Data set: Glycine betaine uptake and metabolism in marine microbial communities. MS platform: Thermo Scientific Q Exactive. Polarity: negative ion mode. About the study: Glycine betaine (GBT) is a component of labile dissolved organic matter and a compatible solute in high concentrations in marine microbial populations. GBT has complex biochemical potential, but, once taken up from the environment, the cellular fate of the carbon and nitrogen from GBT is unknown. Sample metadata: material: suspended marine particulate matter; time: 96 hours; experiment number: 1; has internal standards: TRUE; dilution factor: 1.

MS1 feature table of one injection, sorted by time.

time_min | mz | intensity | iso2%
13.18 | 213.073 | 1.6e5 | -
13.19 | 130.040 | 4.6e5 | -
13.19 | 171.067 | 4.4e5 | -
13.19 | 118.040 | 4.2e5 | -
13.19 | 157.051 | 4.0e5 | -
13.19 | 159.067 | 3.9e5 | -
13.19 | 95.024 | 2.9e5 | -
13.19 | 123.055 | 2.2e5 | -
13.19 | 97.040 | 1.8e5 | -
13.19 | 125.035 | 1.6e5 | -
13.21 | 239.949 | 1.1e5 | -
13.24 | 265.910 | 1.7e5 | -
13.27 | 60.979 | 2.5e5 | -
13.30 | 61.027 | 3.3e5 | -
13.30 | 256.911 | 2.4e5 | -
13.30 | 80.916 | 1.2e5 | -
13.32 | 121.051 | 6.0e5 | -
13.32 | 120.056 | 5.5e5 | -
13.32 | 81.045 | 4.6e5 | -
13.32 | 68.013 | 4.6e5 | -
13.32 | 159.067 | 4.4e5 | -
13.32 | 186.078 | 4.2e5 | -
13.32 | 82.040 | 4.1e5 | -
13.32 | 123.055 | 3.7e5 | -
13.32 | 133.051 | 3.7e5 | -
13.32 | 175.062 | 3.6e5 | -
13.32 | 90.009 | 3.5e5 | -
13.32 | 108.019 | 3.4e5 | -
13.32 | 144.056 | 2.7e5 | -
13.32 | 76.990 | 2.7e5 | -
13.32 | 149.046 | 2.4e5 | -
13.32 | 146.071 | 2.2e5 | -
13.32 | 173.083 | 1.9e5 | -
13.32 | 138.066 | 1.8e5 | -
13.32 | 172.062 | 1.8e5 | -
13.32 | 96.008 | 1.1e5 | -
13.33 | 111.055 | 2.4e5 | -
13.33 | 114.019 | 1.9e5 | -
13.33 | 253.903 | 1.5e5 | -
13.35 | 125.899 | 1.1e5 | -
13.37 | 61.017 | 3.4e5 | -
13.37 | 75.993 | 2.7e5 | -
13.37 | 156.942 | 2.7e5 | -
13.37 | 78.918 | 1.2e5 | -
13.38 | 100.984 | 3.2e5 | -
13.38 | 88.003 | 1.6e5 | -
13.38 | 133.984 | 1.5e5 | -
13.38 | 134.981 | 1.5e5 | -
13.38 | 96.056 | 1.5e5 | -
13.38 | 198.956 | 1.4e5 | -
13.38 | 230.104 | 9.2e4 | -
13.40 | 148.961 | 4.3e5 | -
13.40 | 188.954 | 1.9e5 | -
13.41 | 132.983 | 5.0e5 | -
13.43 | 134.035 | 4.5e5 | -
13.43 | 111.019 | 1.8e5 | -
13.43 | 256.947 | 1.6e5 | -
13.43 | 200.986 | 1.4e5 | -
13.44 | 136.051 | 6.1e5 | -
13.44 | 118.040 | 5.7e5 | -
13.44 | 148.051 | 5.6e5 | -
13.44 | 171.067 | 4.8e5 | -
13.44 | 150.066 | 4.5e5 | -
13.44 | 122.035 | 4.4e5 | -
13.44 | 105.045 | 4.3e5 | -
13.44 | 147.067 | 3.1e5 | -
13.44 | 107.024 | 3.0e5 | -
13.44 | 189.078 | 2.9e5 | -
13.44 | 110.035 | 2.7e5 | -
13.44 | 124.051 | 2.6e5 | -
13.44 | 202.073 | 2.3e5 | -
13.44 | 177.077 | 2.0e5 | -
13.44 | 61.006 | 1.9e5 | -
13.44 | 210.059 | 1.9e5 | -
13.44 | 119.024 | 1.2e5 | -
13.44 | 348.870 | 1.1e5 | -
13.44 | 162.959 | 1.0e5 | -
13.44 | 141.000 | 1.0e5 | -
13.44 | 183.067 | 1.0e5 | -
13.46 | 87.008 | 1.7e5 | -
13.49 | 115.039 | 1.7e5 | -
13.51 | 61.027 | 3.0e5 | -
13.51 | 227.996 | 2.1e5 | -
13.51 | 248.922 | 1.4e5 | -
13.52 | 180.957 | 4.2e5 | -
13.52 | 88.003 | 1.0e5 | -
13.55 | 171.991 | 3.9e5 | -
13.55 | 246.930 | 2.2e5 | -
13.55 | 80.916 | 1.3e5 | -
13.57 | 61.003 | 3.4e5 | -
13.62 | 304.921 | 1.5e5 | -
13.62 | 92.049 | 1.2e5 | -
13.63 | 206.952 | 2.5e5 | -
13.63 | 198.078 | 1.4e5 | -
13.63 | 94.992 | 1.4e5 | -
13.63 | 286.889 | 1.3e5 | -
13.65 | 238.949 | 2.8e5 | -
13.65 | 265.910 | 1.9e5 | -
13.65 | 245.914 | 1.5e5 | -
13.65 | 63.999 | 1.3e5 | -
13.66 | 190.974 | 2.1e5 | -
13.66 | 214.933 | 1.7e5 | -
13.66 | 322.919 | 1.2e5 | -
13.68 | 272.924 | 1.8e5 | -
13.68 | 162.959 | 9.8e4 | -
13.71 | 280.906 | 1.9e5 | -
13.71 | 174.974 | 1.1e5 | -
13.72 | 60.979 | 3.0e5 | -
13.72 | 256.911 | 1.8e5 | -
13.72 | 60.974 | 1.4e5 | -
13.72 | 171.138 | 1.4e5 | -
13.72 | 257.921 | 1.2e5 | -
13.72 | 100.039 | 1.0e5 | -
13.74 | 133.051 | 2.3e5 | -
13.74 | 80.011 | 1.2e5 | -
13.79 | 140.965 | 4.2e5 | -
13.79 | 118.040 | 4.1e5 | -
13.79 | 122.035 | 3.3e5 | -
13.79 | 61.010 | 1.4e5 | -
13.79 | 116.933 | 9.0e4 | -
13.80 | 367.036 | 2.8e5 | -
13.82 | 103.998 | 4.3e5 | -
13.83 | 293.176 | 9.9e4 | -
13.85 | 163.062 | 4.3e5 | -
13.85 | 162.067 | 2.4e5 | -
13.85 | 80.916 | 1.3e5 | -
13.85 | 87.019 | 1.0e5 | -
13.85 | 157.012 | 9.5e4 | -
13.87 | 68.013 | 4.4e5 | -
13.87 | 92.024 | 4.3e5 | -
13.87 | 110.035 | 2.3e5 | -
13.87 | 124.051 | 2.2e5 | -
13.87 | 138.066 | 2.0e5 | -
13.87 | 121.040 | 1.7e5 | -
13.87 | 97.040 | 1.5e5 | -
13.87 | 129.091 | 8.0e4 | -
13.88 | 120.056 | 3.7e5 | -
13.88 | 82.029 | 3.7e5 | -
13.88 | 111.055 | 2.6e5 | -
13.88 | 92.049 | 1.5e5 | -
13.88 | 173.082 | 1.5e5 | -
13.88 | 114.019 | 1.3e5 | -
13.88 | 194.930 | 1.1e5 | -
13.90 | 136.051 | 4.1e5 | -
13.90 | 107.043 | 2.5e5 | -
13.90 | 65.997 | 2.1e5 | -
13.90 | 147.067 | 1.8e5 | -
13.91 | 148.051 | 4.7e5 | -
13.91 | 134.035 | 3.3e5 | -
13.91 | 171.067 | 3.2e5 | -
13.91 | 176.932 | 3.1e5 | -
13.91 | 107.024 | 3.0e5 | -
13.91 | 186.078 | 2.7e5 | -
13.91 | 123.055 | 2.5e5 | -
13.91 | 159.067 | 2.3e5 | -
13.91 | 198.078 | 2.0e5 | -
13.91 | 149.008 | 1.7e5 | -
13.91 | 146.071 | 1.6e5 | -
13.91 | 125.035 | 1.6e5 | -
13.93 | 122.035 | 3.3e5 | -
13.93 | 150.066 | 3.1e5 | -
13.93 | 189.078 | 1.9e5 | -
13.93 | 149.046 | 1.8e5 | -
13.93 | 108.019 | 1.4e5 | -
13.94 | 60.979 | 4.8e5 | -
13.94 | 103.998 | 4.5e5 | -
13.94 | 142.972 | 2.7e5 | -
13.96 | 238.945 | 2.8e5 | -
13.96 | 249.970 | 1.7e5 | -
13.96 | 214.080 | 1.6e5 | -
13.99 | 210.059 | 1.7e5 | -
14.01 | 138.937 | 2.2e5 | -
14.04 | 60.947 | 4.2e5 | -
14.04 | 96.870 | 3.6e5 | -
14.05 | 95.951 | 2.9e5 | -
14.05 | 88.003 | 2.8e5 | -
14.07 | 232.874 | 6.0e5 | -
14.07 | 314.877 | 5.8e5 | -
14.07 | 198.927 | 2.5e5 | -
14.07 | 228.000 | 2.4e5 | -
14.07 | 87.044 | 2.4e5 | -
14.07 | 143.107 | 2.3e5 | -
14.08 | 137.940 | 4.0e5 | -
14.08 | 227.996 | 3.8e5 | -
14.08 | 61.017 | 3.8e5 | -
14.08 | 100.959 | 3.0e5 | -
14.08 | 174.937 | 2.6e5 | -
14.08 | 412.832 | 2.5e5 | -
14.08 | 135.944 | 1.9e5 | -
14.10 | 81.952 | 3.2e5 | -
14.10 | 205.159 | 2.1e5 | -
14.13 | 97.008 | 5.1e5 | -
14.13 | 96.935 | 3.1e5 | -
14.13 | 96.984 | 2.1e5 | -
14.16 | 218.905 | 4.1e5 | -
14.16 | 114.935 | 2.4e5 | -
14.18 | 198.918 | 3.1e5 | -
14.20 | 138.937 | 2.9e5 | -
14.21 | 98.965 | 2.3e5 | -
14.23 | 228.000 | 2.9e5 | -
14.24 | 61.003 | 3.3e5 | -
14.26 | 61.027 | 2.8e5 | -
14.29 | 60.957 | 3.6e5 | -
14.29 | 336.859 | 2.1e5 | -
14.29 | 249.970 | 1.2e5 | -
14.31 | 196.885 | 2.2e5 | -
14.31 | 214.080 | 1.6e5 | -
14.34 | 434.814 | 2.8e5 | -
14.36 | 108.039 | 1.3e5 | -
14.39 | 191.019 | 2.8e5 | -
14.39 | 190.073 | 1.8e5 | -
14.40 | 61.003 | 4.7e5 | -
14.40 | 238.879 | 2.0e5 | -
14.40 | 336.847 | 1.5e5 | -
14.42 | 192.910 | 1.4e5 | -
14.44 | 122.035 | 5.8e5 | -
14.44 | 95.024 | 5.1e5 | -
14.44 | 107.024 | 4.5e5 | -
14.44 | 124.051 | 4.0e5 | -
14.44 | 176.932 | 3.0e5 | -
14.44 | 161.046 | 1.8e5 | -
14.44 | 96.008 | 1.4e5 | -
14.44 | 150.030 | 1.3e5 | -
14.47 | 157.051 | 5.3e5 | -
14.47 | 133.051 | 5.1e5 | -
14.47 | 175.062 | 5.1e5 | -
14.47 | 177.077 | 3.2e5 | -
14.47 | 119.024 | 2.9e5 | -
14.47 | 121.040 | 2.7e5 | -
14.47 | 198.078 | 2.4e5 | -
14.47 | 146.071 | 2.4e5 | -
14.47 | 137.035 | 2.4e5 | -
14.47 | 96.056 | 2.1e5 | -
14.47 | 161.082 | 2.1e5 | -
14.47 | 202.073 | 1.9e5 | -
14.47 | 135.055 | 1.9e5 | -
14.47 | 184.062 | 1.7e5 | -
14.47 | 133.040 | 1.5e5 | -
14.47 | 164.046 | 1.4e5 | -
14.47 | 94.992 | 1.4e5 | -
14.48 | 96.969 | 3.9e5 | -
14.48 | 160.062 | 1.3e5 | -
14.48 | 123.019 | 1.2e5 | -
14.50 | 61.027 | 3.5e5 | -
14.50 | 98.966 | 1.8e5 | -
14.52 | 194.930 | 1.2e5 | -
14.52 | 171.138 | 1.1e5 | -
14.53 | 171.067 | 5.9e5 | -
14.53 | 187.062 | 2.4e5 | -
14.53 | 200.094 | 1.8e5 | -
14.53 | 185.083 | 1.5e5 | -
14.53 | 213.089 | 1.4e5 | -
14.53 | 128.967 | 1.2e5 | -
14.55 | 214.081 | 2.3e5 | -
14.57 | 80.011 | 1.0e5 | -
14.58 | 210.059 | 2.2e5 | -
14.58 | 63.999 | 1.6e5 | -
14.58 | 80.916 | 1.5e5 | -
14.60 | 61.010 | 2.0e5 | -
14.60 | 339.904 | 1.3e5 | -
14.60 | 158.934 | 9.3e4 | -
14.61 | 60.967 | 5.5e5 | -
14.61 | 105.935 | 1.1e5 | -
14.65 | 61.991 | 1.2e5 | -
14.68 | 61.017 | 2.6e5 | -
14.68 | 138.030 | 1.9e5 | -
14.68 | 165.078 | 1.2e5 | -
14.68 | 89.023 | 8.9e4 | -
14.69 | 94.029 | 2.3e5 | -
14.69 | 96.056 | 1.5e5 | -
14.69 | 185.083 | 1.3e5 | -
14.69 | 161.083 | 1.1e5 | -
14.69 | 80.916 | 1.1e5 | -
14.69 | 154.116 | 1.0e5 | -
14.69 | 100.003 | 9.6e4 | -
14.71 | 92.049 | 1.7e5 | -
14.72 | 172.062 | 2.7e5 | -
14.72 | 164.046 | 1.9e5 | -
14.72 | 160.062 | 1.4e5 | -
14.72 | 89.013 | 1.3e5 | -
14.74 | 60.978 | 2.7e5 | -
14.74 | 69.008 | 2.4e5 | -
14.74 | 184.062 | 2.1e5 | -
14.74 | 127.050 | 1.5e5 | -
14.74 | 61.006 | 1.4e5 | -
14.74 | 84.019 | 1.3e5 | -
14.74 | 141.000 | 1.3e5 | -
14.76 | 112.985 | 9.2e4 | -
14.76 | 242.904 | 8.3e4 | -
14.77 | 72.992 | 1.1e5 | -
14.77 | 140.046 | 8.3e4 | -
14.79 | 80.011 | 1.5e5 | -
14.79 | 87.019 | 1.3e5 | -
14.82 | 203.928 | 1.7e5 | -
14.84 | 161.046 | 3.2e5 | -
14.84 | 146.071 | 2.8e5 | -
14.84 | 133.040 | 2.4e5 | -
14.84 | 158.046 | 1.9e5 | -
14.84 | 210.078 | 1.7e5 | -
14.84 | 203.057 | 1.1e5 | -
14.85 | 213.073 | 1.7e5 | -
14.85 | 228.089 | 1.6e5 | -
14.85 | 249.970 | 1.3e5 | -
14.87 | 164.082 | 1.2e5 | -
14.88 | 60.958 | 2.5e5 | -
14.88 | 240.871 | 1.4e5 | -
14.90 | 90.009 | 4.8e5 | -
14.90 | 144.056 | 3.3e5 | -
14.90 | 226.054 | 3.2e5 | -
14.90 | 196.062 | 1.8e5 | -
14.90 | 156.056 | 1.1e5 | -
14.91 | 133.051 | 4.9e5 | -
14.91 | 186.078 | 4.6e5 | -
14.91 | 162.067 | 4.2e5 | -
14.91 | 93.008 | 4.0e5 | -
14.91 | 138.066 | 3.9e5 | -
14.91 | 121.040 | 3.8e5 | -
14.91 | 189.078 | 3.8e5 | -
14.91 | 177.078 | 3.6e5 | -
14.91 | 160.051 | 3.2e5 | -
14.91 | 173.083 | 3.1e5 | -
14.91 | 198.078 | 2.9e5 | -
14.91 | 190.073 | 2.8e5 | -
14.91 | 165.077 | 1.4e5 | -
14.93 | 95.024 | 6.0e5 | -
14.93 | 110.035 | 5.7e5 | -
14.93 | 108.019 | 5.6e5 | -
14.93 | 98.024 | 5.4e5 | -
14.93 | 86.024 | 5.3e5 | -
14.93 | 111.055 | 4.9e5 | -
14.93 | 149.046 | 4.7e5 | -
14.93 | 124.051 | 4.6e5 | -
14.93 | 125.034 | 4.4e5 | -
14.93 | 111.019 | 4.2e5 | -
14.93 | 137.035 | 3.9e5 | -
14.93 | 74.023 | 3.6e5 | -
14.93 | 99.019 | 3.6e5 | -
14.93 | 113.035 | 3.4e5 | -
14.93 | 173.046 | 3.3e5 | -
14.93 | 202.073 | 3.2e5 | -
14.93 | 164.046 | 2.9e5 | -
14.93 | 114.019 | 2.9e5 | -
14.93 | 134.071 | 2.9e5 | -
14.93 | 96.056 | 2.9e5 | -
14.93 | 116.024 | 2.8e5 | -
14.93 | 135.055 | 2.8e5 | -
14.93 | 87.008 | 2.1e5 | -
14.93 | 117.018 | 2.0e5 | -
14.93 | 213.089 | 1.9e5 | -
14.93 | 256.911 | 1.8e5 | -
14.93 | 100.039 | 1.5e5 | -
14.93 | 100.003 | 1.0e5 | -
14.95 | 146.024 | 1.2e5 | -
14.96 | 87.019 | 1.1e5 | -
14.98 | 60.979 | 3.2e5 | -
14.98 | 166.054 | 1.6e5 | -
14.99 | 192.972 | 1.0e5 | -
14.99 | 137.940 | 7.8e4 | -
15.01 | 60.957 | 3.2e5 | -
15.04 | 61.027 | 2.8e5 | -
15.04 | 339.905 | 2.2e5 | -
15.04 | 244.903 | 1.2e5 | -
15.06 | 123.901 | 2.6e5 | -
15.06 | 115.039 | 1.5e5 | -
15.06 | 232.924 | 1.0e5 | -
15.06 | 125.899 | 9.3e4 | -
15.07 | 100.039 | 7.9e4 | -
15.09 | 61.998 | 1.8e5 | -
15.09 | 198.956 | 1.3e5 | -
15.09 | 249.970 | 1.3e5 | -
15.15 | 337.906 | 4.0e5 | -
15.15 | 73.028 | 1.8e5 | -
15.17 | 80.916 | 1.0e5 | -
15.19 | 101.023 | 1.2e5 | -
15.20 | 190.974 | 2.1e5 | -
15.20 | 171.138 | 1.2e5 | -
15.22 | 114.935 | 2.2e5 | -
15.22 | 80.011 | 1.8e5 | -
15.23 | 236.915 | 1.2e5 | -
15.23 | 228.932 | 8.5e4 | -
15.26 | 84.008 | 2.0e5 | -
15.26 | 88.003 | 1.8e5 | -
15.28 | 203.928 | 1.1e5 | -
15.29 | 61.027 | 3.2e5 | -
15.29 | 92.049 | 1.3e5 | -
15.29 | 245.914 | 1.3e5 | -
15.34 | 222.915 | 1.8e5 | -
15.37 | 61.002 | 5.1e5 | -
15.37 | 61.027 | 2.9e5 | -
15.37 | 60.978 | 2.2e5 | -
15.37 | 173.977 | 8.6e4 | -
15.40 | 143.915 | 2.0e5 | -
15.42 | 61.027 | 2.7e5 | -
15.42 | 166.054 | 1.4e5 | -
15.44 | 112.985 | 8.7e4 | -
15.45 | 65.013 | 5.6e5 | -
15.45 | 92.024 | 5.2e5 | -
15.45 | 122.035 | 5.0e5 | -
15.45 | 68.013 | 4.9e5 | -
15.45 | 136.051 | 4.8e5 | -
